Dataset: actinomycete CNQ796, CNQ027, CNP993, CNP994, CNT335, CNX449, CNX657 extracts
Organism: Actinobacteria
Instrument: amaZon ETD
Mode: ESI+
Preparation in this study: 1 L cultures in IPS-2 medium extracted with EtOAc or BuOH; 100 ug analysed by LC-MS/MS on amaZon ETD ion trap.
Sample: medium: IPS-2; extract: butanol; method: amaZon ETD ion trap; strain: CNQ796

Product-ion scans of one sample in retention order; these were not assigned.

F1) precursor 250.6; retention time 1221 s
x = [123.5,137.6,144.8,164.4,175.3,184.3,191.4,208.0,209.1,209.4,211.0,227.1,229.2,231.1,231.4,232.3,233.1,234.1,235.2,240.6,241.4,247.3]
I = [21,23,26,17,24,21,20,12,100,11,17,43,14,90,35,15,71,48,13,19,15,18]

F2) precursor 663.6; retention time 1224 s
x = [339.3,437.3,438.2,475.3,495.3,496.3,523.6,531.6,551.3,552.4,593.0,607.4,607.6,608.5,626.3,627.4,630.2,643.1,644.4,647.3,653.7,654.3]
I = [45,100,19,14,49,14,22,15,82,34,18,80,14,31,21,17,14,18,54,16,40,31]

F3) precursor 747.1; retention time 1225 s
x = [423.2,504.8,509.3,554.8,604.8,633.4,661.5,662.4,662.8,664.5,677.6,678.5,679.6,685.3,686.1,702.9,711.4,712.4,727.7,728.4,735.0,736.9]
I = [32,28,39,33,29,36,63,62,34,34,100,29,35,42,43,30,29,30,30,52,39,29]

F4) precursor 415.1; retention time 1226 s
x = [119.6,199.2,213.3,247.2,253.5,279.2,295.1,308.3,341.2,369.4,370.2,378.1,379.3,392.8,395.3,395.5,396.2,397.3,397.6,398.2,399.1,406.5]
I = [22,16,17,16,16,18,18,11,12,13,19,22,19,16,96,20,30,100,15,34,18,12]

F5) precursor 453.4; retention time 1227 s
x = [203.2,243.1,266.4,268.3,303.1,314.0,319.2,378.1,379.3,381.2,395.4,405.5,411.1,425.4,433.8,435.3,436.1,436.4,437.1,437.5,440.3,444.3]
I = [18,16,17,15,34,15,16,15,27,25,17,24,21,24,22,100,42,16,28,16,35,28]

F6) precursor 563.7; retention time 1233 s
x = [418.4,429.3,430.1,495.9,505.4,506.4,511.3,517.2,519.3,524.8,527.2,537.9,543.2,545.2,546.3,547.2,547.8,552.5,553.8,554.3,554.8,563.4]
I = [24,36,21,20,40,34,20,17,19,27,36,18,16,66,33,48,24,19,18,26,18,100]

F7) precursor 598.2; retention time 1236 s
x = [305.4,309.3,323.3,333.4,334.4,337.3,338.2,351.4,351.6,352.3,369.3,369.5,515.1,562.6,569.1,579.5,579.8,580.6,581.5,582.2,589.8,590.4]
I = [6,12,10,22,13,14,7,100,14,22,38,7,7,7,9,40,11,23,12,17,8,6]

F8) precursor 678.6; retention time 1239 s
x = [338.4,453.2,506.5,507.6,523.5,524.5,525.5,537.5,537.8,538.5,539.4,542.3,639.8,641.7,642.7,643.8,645.3,660.4,661.5,662.4,663.2,670.5]
I = [10,12,12,14,16,8,8,100,9,40,8,10,8,9,8,10,21,16,14,10,8,12]

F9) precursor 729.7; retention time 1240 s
x = [263.1,396.9,580.5,589.5,605.6,613.3,646.8,647.2,658.8,662.1,664.3,676.3,686.9,693.9,694.1,697.1,709.6,710.8,712.0,712.6,719.6,727.5]
I = [36,29,40,41,30,31,51,56,35,33,33,29,26,32,38,52,32,49,25,61,37,100]

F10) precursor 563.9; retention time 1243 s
x = [337.2,389.3,395.3,429.3,437.5,445.2,487.3,493.1,495.8,498.1,505.4,527.2,531.3,542.5,544.2,545.0,545.5,546.3,547.2,548.1,548.8,554.8]
I = [55,67,42,76,38,47,79,55,58,61,82,57,46,41,51,99,62,100,62,46,80,48]

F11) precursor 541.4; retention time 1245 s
x = [175.3,175.8,233.3,291.1,308.6,349.2,367.3,408.3,427.7,430.6,461.2,484.2,485.7,494.8,500.6,504.7,522.4,522.7,523.2,524.4,524.7,531.9]
I = [77,27,70,80,31,55,38,39,35,39,34,46,35,27,28,28,28,33,100,46,34,50]

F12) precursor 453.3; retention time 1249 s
x = [239.2,267.1,319.2,335.2,366.6,379.1,383.4,385.8,399.0,404.6,411.6,417.3,418.6,422.8,433.4,434.2,435.3,436.2,437.2,441.4,442.7,447.9]
I = [22,18,53,24,27,55,18,25,25,29,27,34,33,27,25,52,79,100,22,31,35,39]

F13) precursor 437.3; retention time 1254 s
x = [225.2,239.2,250.2,254.2,282.2,303.2,303.4,304.2,343.9,357.1,363.5,364.2,389.2,394.2,402.0,416.2,418.2,419.2,420.8,421.4,428.8,429.1]
I = [79,71,58,13,14,100,20,16,21,12,13,23,13,14,16,23,15,41,17,25,36,24]

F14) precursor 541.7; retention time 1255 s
x = [175.3,175.6,210.3,233.3,271.2,291.3,349.3,367.3,398.5,399.2,411.9,419.2,424.7,426.6,430.6,483.4,502.5,519.8,522.2,523.2,523.7,532.8]
I = [44,15,18,73,15,66,49,20,27,22,33,28,24,28,15,21,15,16,16,100,32,15]

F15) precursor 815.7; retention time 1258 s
x = [269.0,296.4,299.1,355.1,355.4,429.1,646.6,654.6,663.0,692.8,702.5,733.0,739.9,741.3,755.5,767.7,770.7,793.3,796.4,797.5,800.5,813.5]
I = [32,19,51,100,16,21,15,14,34,14,15,17,14,22,16,15,35,16,21,15,29,17]

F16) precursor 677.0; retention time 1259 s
x = [338.4,339.4,437.1,506.4,523.6,536.5,537.6,537.8,538.5,563.2,565.6,585.2,620.6,632.0,640.8,642.6,644.2,645.3,650.3,651.6,653.8,655.2]
I = [33,8,10,14,7,7,100,16,7,8,4,4,4,5,5,5,7,9,5,4,6,4]

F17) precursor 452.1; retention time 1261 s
x = [239.2,250.2,251.1,268.2,282.2,319.1,331.1,336.2,359.4,368.2,372.2,380.0,407.9,413.0,413.8,432.3,433.2,434.3,435.2,435.6,436.2,442.3]
I = [64,17,24,20,19,41,17,26,24,33,23,31,23,18,23,18,21,21,100,22,38,25]

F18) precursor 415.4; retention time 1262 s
x = [119.5,120.6,185.5,199.4,203.4,213.3,221.0,226.1,231.1,277.2,295.1,305.3,329.3,372.7,375.8,379.2,396.3,397.3,397.6,398.2,399.1,399.4]
I = [31,11,9,16,16,17,9,10,10,14,19,11,10,24,11,12,30,100,20,23,27,10]

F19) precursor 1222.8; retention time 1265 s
x = [878.1,1040.1,1041.1,1222.5,1222.9,1223.2]
I = [6,18,2,100,56,22]

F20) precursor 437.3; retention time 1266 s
x = [225.2,226.3,239.2,240.2,250.3,297.9,303.2,303.4,329.3,334.1,357.4,401.3,408.1,411.5,415.7,417.1,418.2,419.2,420.0,420.6,421.5,428.1]
I = [100,15,94,43,15,17,96,16,21,21,20,18,12,16,29,15,21,54,28,12,56,20]

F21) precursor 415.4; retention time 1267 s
x = [119.5,181.3,185.2,199.3,203.3,259.1,260.3,267.2,280.2,295.1,355.1,365.8,370.1,371.9,395.4,396.3,397.2,397.7,398.4,398.6,399.3,407.6]
I = [54,21,23,40,28,26,21,26,25,76,21,29,26,22,38,62,100,34,35,30,31,31]

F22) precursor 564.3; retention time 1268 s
x = [187.3,358.3,387.2,391.0,429.3,487.3,490.3,493.4,495.9,498.9,500.3,505.3,514.0,527.1,528.6,533.5,544.5,545.2,545.8,547.3,554.2,562.5]
I = [29,29,29,68,30,47,50,54,36,30,29,55,48,29,43,43,51,39,51,100,34,30]

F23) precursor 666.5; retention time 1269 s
x = [339.3,359.1,429.1,437.2,438.2,523.5,555.3,601.8,608.4,609.3,629.3,630.1,636.6,646.4,647.3,647.6,648.3,649.4,650.3,653.1,654.9,657.8]
I = [31,15,12,78,26,30,14,11,53,15,14,10,14,24,100,13,21,25,10,14,14,25]

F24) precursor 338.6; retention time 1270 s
x = [135.4,142.4,163.4,181.2,226.2,233.3,234.3,254.4,265.3,294.3,297.0,300.9,303.4,303.6,304.3,309.3,317.1,320.3,321.3,321.5,322.3,325.5]
I = [7,5,6,5,7,8,5,8,12,6,8,16,74,13,24,6,9,9,100,28,17,9]

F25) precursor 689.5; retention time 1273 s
x = [330.3,349.0,384.0,510.4,549.5,550.4,550.7,634.3,634.8,654.1,655.5,659.6,662.5,666.9,669.3,670.2,671.3,672.3,673.5,680.0,681.0,681.6]
I = [8,12,7,6,100,21,8,8,7,11,11,14,7,6,9,10,7,7,12,14,6,14]

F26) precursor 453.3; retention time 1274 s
x = [239.2,240.2,250.3,285.3,301.1,319.1,400.0,407.3,408.3,415.6,417.4,433.1,434.1,434.4,435.3,435.6,436.3,436.6,437.2,439.8,445.0,445.6]
I = [51,28,17,22,18,45,23,30,18,19,19,27,40,16,100,74,39,15,18,19,15,22]

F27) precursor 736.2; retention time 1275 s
x = [454.4,455.4,456.5,466.2,472.4,480.4,498.4,500.1,520.0,542.9,624.5,638.5,644.5,649.3,652.3,655.6,663.1,664.6,675.6,682.7,718.6,719.8]
I = [83,49,21,23,28,100,22,24,36,48,42,29,25,42,23,22,23,29,51,24,31,56]

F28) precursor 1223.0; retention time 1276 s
x = [878.1,1040.1,1040.4,1041.2,1222.9,1223.2]
I = [14,34,4,4,100,38]

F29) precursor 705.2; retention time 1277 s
x = [366.3,366.5,549.5,551.5,552.6,553.3,563.4,588.5,591.5,606.4,611.2,612.6,656.4,661.6,670.2,670.5,673.5,682.3,685.2,687.4,688.6,694.3]
I = [20,16,42,100,18,19,25,16,27,17,19,22,24,27,24,17,59,13,22,38,20,32]

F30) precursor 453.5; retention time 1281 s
x = [201.2,240.0,285.2,319.1,336.2,340.1,351.1,354.6,391.3,392.2,393.2,408.1,416.1,416.8,418.7,419.3,435.2,435.5,436.2,437.1,444.3,446.0]
I = [20,15,23,37,12,37,18,12,15,30,12,23,18,28,19,30,100,19,25,37,13,13]

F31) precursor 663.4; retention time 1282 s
x = [337.4,339.3,437.2,437.4,495.3,496.3,523.5,551.4,551.6,552.4,553.3,606.7,607.4,626.3,629.5,643.4,644.3,645.4,647.3,649.7,653.4,654.2]
I = [13,57,86,21,40,26,22,100,13,28,14,15,59,15,16,15,28,13,20,13,15,16]

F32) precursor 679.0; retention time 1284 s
x = [437.3,453.2,506.5,506.7,507.6,515.4,523.7,524.6,525.5,537.6,537.8,538.5,538.8,539.5,587.8,621.6,635.8,652.3,657.8,659.4,661.3,662.6]
I = [7,11,12,4,11,5,6,8,7,100,18,47,5,6,7,6,5,6,7,11,5,4]

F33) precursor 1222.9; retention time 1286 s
x = [878.1,1040.1,1040.4,1041.2,1222.9,1223.2]
I = [10,33,3,5,100,34]

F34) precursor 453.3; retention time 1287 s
x = [203.0,208.5,239.2,266.3,269.2,299.4,302.6,319.3,347.1,367.1,372.1,374.8,394.8,410.3,417.2,423.9,425.5,434.2,435.3,436.3,437.2,445.3]
I = [18,25,53,33,30,29,17,32,23,23,20,24,27,21,39,20,19,34,100,85,27,18]

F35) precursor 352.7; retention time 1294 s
x = [329.4,329.7,330.4,331.4]
I = [100,11,25,9]

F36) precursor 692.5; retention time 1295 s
x = [537.5,549.5,550.6,551.5,551.8,552.6,552.8,553.5,640.3,659.4,673.3,679.4]
I = [14,20,15,100,16,43,11,7,5,7,4,6]

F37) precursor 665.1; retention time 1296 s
x = [339.4,437.2,437.4,438.2,495.3,496.3,523.6,551.4,552.4,555.3,607.4,607.7,608.4,609.5,623.1,629.2,645.3,646.4,647.4,648.4,655.1,658.6]
I = [75,100,12,16,37,12,22,67,23,24,100,16,34,13,16,16,25,20,49,21,13,12]

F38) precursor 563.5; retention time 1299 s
x = [263.2,273.4,311.3,313.3,487.3,505.4,506.5,526.6,527.2,528.6,529.8,532.2,544.7,545.3,545.7,546.2,547.5,550.6,551.5,552.8,554.2,563.4]
I = [34,32,38,34,77,38,62,41,56,52,33,44,52,62,29,40,52,31,35,59,50,100]

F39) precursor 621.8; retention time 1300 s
x = [331.2,419.4,437.2,464.9,478.6,492.8,505.4,530.0,535.5,539.6,545.3,548.6,563.4,571.6,585.6,586.7,601.9,602.2,604.4,610.8,612.2,621.5]
I = [16,13,30,12,14,10,10,16,11,13,13,10,12,10,15,12,12,17,10,10,16,100]

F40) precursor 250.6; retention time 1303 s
x = [117.4,132.0,135.4,153.8,167.4,188.3,189.4,191.2,193.2,203.4,207.3,207.8,209.2,209.5,213.6,226.9,227.5,231.3,232.4,233.2,234.6,237.5]
I = [58,69,31,27,72,34,29,100,84,84,37,82,83,59,25,45,26,77,38,28,34,81]

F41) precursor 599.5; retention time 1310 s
x = [231.6,233.3,291.2,349.1,351.4,369.3,423.3,488.6,537.5,541.3,562.6,563.6,569.5,577.9,579.6,580.5,580.7,581.4,582.3,582.9,588.8,591.8]
I = [24,37,25,33,100,36,21,19,19,26,24,36,19,22,55,40,22,34,37,22,19,65]

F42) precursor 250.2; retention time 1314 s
x = [109.6,127.3,143.4,145.1,149.4,150.6,177.3,191.3,206.8,207.4,209.0,209.8,211.2,218.4,222.1,228.0,229.1,231.3,232.0,233.2,235.2,239.8]
I = [32,39,16,73,13,39,14,87,34,13,79,40,22,21,24,17,34,100,22,15,20,15]

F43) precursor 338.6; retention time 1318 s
x = [177.3,205.3,240.3,247.3,268.3,282.3,285.4,293.2,295.1,300.8,303.4,303.6,304.5,307.5,313.7,319.3,320.3,321.3,321.6,322.3,331.1,334.0]
I = [19,9,22,10,8,10,13,9,9,10,100,14,20,9,10,9,8,90,19,20,8,10]

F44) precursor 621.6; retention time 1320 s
x = [253.3,389.3,419.3,437.2,445.3,487.3,488.4,493.4,501.0,503.4,505.3,540.0,545.5,563.4,564.4,585.1,603.2,604.4,605.4,606.4,612.5,621.4]
I = [12,10,24,25,11,15,10,11,12,13,20,10,14,26,9,9,17,9,11,11,19,100]

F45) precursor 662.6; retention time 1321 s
x = [437.2,495.2,496.3,538.5,543.2,551.3,552.4,577.4,587.4,607.4,608.5,625.8,626.4,629.5,630.0,642.7,643.2,644.4,645.5,651.6,653.4,653.9]
I = [43,45,26,11,10,100,25,16,12,52,9,12,14,24,24,10,12,22,13,11,17,15]

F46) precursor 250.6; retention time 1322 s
x = [111.5,125.9,141.4,161.0,169.4,189.4,205.2,207.1,209.1,210.4,217.1,221.3,227.1,228.1,229.1,231.2,232.2,233.3,233.5,234.3,235.0,243.8]
I = [24,28,17,65,18,36,20,39,76,19,22,25,100,28,58,49,21,20,22,32,65,27]

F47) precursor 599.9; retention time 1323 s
x = [233.3,266.2,291.2,299.3,301.1,309.3,336.0,349.3,391.0,484.7,523.4,541.3,554.2,563.0,571.3,577.6,579.9,580.6,581.5,583.8,587.0,592.2]
I = [87,54,76,73,54,42,52,73,39,47,41,56,45,48,41,48,47,100,86,62,58,60]

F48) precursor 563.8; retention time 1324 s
x = [235.5,329.4,349.1,390.3,449.1,504.7,505.2,508.6,517.5,518.2,526.7,527.3,528.7,530.1,539.3,541.4,544.2,544.7,545.2,546.6,547.4,548.3]
I = [78,37,49,50,35,65,51,61,35,36,58,41,37,40,33,61,37,43,43,43,100,59]

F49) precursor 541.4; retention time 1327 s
x = [233.3,291.3,349.2,395.1,424.6,428.7,437.3,449.4,481.2,492.0,507.0,509.3,510.8,521.6,522.2,522.6,523.2,523.6,524.2,525.4,529.7,535.1]
I = [100,68,63,34,40,55,46,36,34,45,78,61,39,44,90,77,49,68,62,52,50,36]

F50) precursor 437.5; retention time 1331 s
x = [225.2,226.1,239.3,253.2,297.5,299.1,303.2,303.4,304.1,331.1,347.1,357.4,377.2,393.4,412.3,418.4,419.2,420.3,421.4,423.1,423.9,425.7]
I = [97,12,67,15,24,11,100,9,12,18,9,12,9,10,13,16,13,15,42,11,12,9]

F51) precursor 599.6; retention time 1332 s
x = [233.2,291.3,309.3,349.2,351.3,465.4,482.7,486.6,550.6,558.3,560.6,563.1,564.3,578.9,579.6,579.8,580.5,581.5,582.3,583.2,584.9,590.9]
I = [76,53,39,75,64,27,24,28,31,33,25,29,24,23,100,35,43,62,30,46,38,28]

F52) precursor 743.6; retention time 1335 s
x = [299.0,300.0,429.1,430.1,432.3,503.1,504.1,505.0,557.8,565.2,577.4,600.0,627.6,687.4,705.6,707.6,709.1,723.5,729.7,731.5,735.0,736.4]
I = [41,39,60,86,37,90,71,57,36,37,40,39,36,37,41,38,69,100,79,58,60,51]

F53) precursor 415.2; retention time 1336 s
x = [119.6,119.8,133.4,185.3,199.3,203.3,259.0,272.3,277.2,279.2,295.3,344.1,349.8,369.2,380.8,395.4,395.7,396.3,397.3,398.3,399.2,402.1]
I = [71,21,20,68,25,25,21,18,22,18,46,18,18,23,18,100,22,59,94,35,21,23]

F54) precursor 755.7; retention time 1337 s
x = [275.1,450.4,555.3,609.3,638.6,669.5,669.8,670.5,694.9,710.5,717.9,719.4,720.5,731.0,731.9,732.7,735.6,736.6,737.1,737.6,738.3,743.8]
I = [52,28,48,25,25,96,31,53,28,34,47,57,33,30,51,56,42,40,31,34,100,25]

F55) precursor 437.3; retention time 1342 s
x = [158.5,225.2,225.5,235.3,239.3,243.2,253.2,257.1,303.2,323.1,326.0,357.2,357.5,381.3,393.2,397.2,405.7,419.2,420.1,421.4,427.1,428.0]
I = [5,56,6,6,49,4,7,4,100,6,4,19,9,5,6,6,9,13,20,12,5,10]

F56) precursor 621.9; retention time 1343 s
x = [331.3,389.3,390.3,419.2,423.3,429.3,437.2,487.3,488.2,503.3,505.3,530.8,545.4,563.4,564.5,586.4,586.8,598.8,602.1,603.5,606.4,621.7]
I = [64,42,36,54,62,56,100,34,32,31,45,30,52,82,67,27,28,31,48,51,39,96]

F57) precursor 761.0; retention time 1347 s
x = [393.3,436.3,480.4,480.7,481.4,481.6,482.4,498.4,499.3,715.6,741.3,746.6]
I = [6,5,100,9,29,4,5,28,8,5,7,7]

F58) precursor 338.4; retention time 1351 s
x = [135.5,149.4,177.4,191.3,205.2,221.4,247.5,282.4,293.2,298.0,301.2,303.3,303.6,304.4,308.1,319.2,320.0,321.3,321.8,322.4,328.0,329.8]
I = [7,13,10,7,7,6,7,8,7,7,7,38,11,33,7,12,7,100,11,20,8,7]

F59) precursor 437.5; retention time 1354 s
x = [225.2,226.2,239.2,240.2,299.3,303.2,303.5,304.2,357.6,358.4,393.3,401.8,407.2,415.8,419.3,420.2,420.9,421.4,426.6,428.1,428.8,431.1]
I = [68,7,35,7,10,100,7,15,8,9,8,7,13,14,10,16,8,13,14,10,8,11]

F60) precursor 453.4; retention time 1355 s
x = [240.3,251.8,273.2,301.0,319.1,320.3,325.1,334.0,394.1,409.4,416.4,416.7,418.5,425.3,431.0,435.2,435.5,436.3,436.9,437.3,442.3,445.9]
I = [32,13,14,17,38,16,13,14,28,13,17,14,14,17,28,100,12,35,21,25,14,36]

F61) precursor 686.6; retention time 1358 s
x = [331.0,348.9,454.3,533.3,545.4,574.4,589.6,614.0,625.5,627.5,637.8,642.4,643.3,648.8,655.8,667.4,668.3,669.4,670.4,673.4,676.8,677.5]
I = [50,60,25,61,29,27,20,23,50,52,34,38,25,40,73,39,34,100,33,38,30,23]

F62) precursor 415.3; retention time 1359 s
x = [119.5,133.4,181.3,203.2,213.3,229.1,259.1,273.3,277.1,279.2,295.2,299.1,299.5,361.3,381.3,390.9,395.7,396.4,397.3,397.5,398.2,404.8]
I = [49,26,14,13,13,14,14,12,20,16,35,11,12,13,13,12,13,30,100,21,33,15]

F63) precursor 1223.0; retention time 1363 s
x = [716.0,878.1,878.3,1040.1,1040.4,1041.1,1222.9,1223.2]
I = [2,13,2,39,4,7,100,51]
